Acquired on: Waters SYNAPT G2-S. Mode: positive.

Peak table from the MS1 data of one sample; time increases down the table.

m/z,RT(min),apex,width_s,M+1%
793.540,0.55,3.9e3,9,-
305.099,0.55,3.5e3,12,-
333.116,0.55,3.4e3,18,-
371.104,0.55,2.7e3,7,-
973.503,0.55,2.6e3,22,-
303.083,0.56,5.5e3,10,-
287.109,0.56,5.0e3,11,-
283.263,0.56,4.2e3,4,-
311.294,0.56,3.5e3,8,-
416.371,0.56,3.3e3,7,-
837.563,0.56,3.0e3,16,-
753.467,0.56,2.8e3,13,-
374.121,0.56,2.4e3,5,-
829.673,0.56,2.4e3,10,-
433.110,0.58,5.5e3,5,-
302.101,0.58,4.1e3,6,-
158.093,0.58,3.9e3,7,-
275.052,0.58,2.7e3,11,-
1000.686,0.58,2.4e3,16,-
252.029,0.58,2.1e3,7,-
691.262,0.58,1.7e3,9,-
289.125,0.60,3.1e3,13,-
140.082,0.60,2.8e3,7,-
699.405,0.60,2.2e3,10,-
417.078,0.60,2.0e3,13,-
1099.741,0.60,1.3e3,12,-
344.092,0.61,5.3e3,7,-
298.042,0.61,3.0e3,4,-
913.471,0.61,3.0e3,14,-
733.530,0.61,2.3e3,16,-
801.622,0.61,1.8e3,9,-
789.093,0.61,1.6e3,11,-
421.108,0.61,1.5e3,13,-
735.138,0.63,4.9e3,21,-
345.061,0.63,2.1e3,14,-
176.876,0.65,3.9e3,11,-
332.307,0.65,2.6e3,10,-
351.104,0.65,2.5e3,16,-
549.341,0.65,1.9e3,7,-
873.721,0.65,1.9e3,5,-
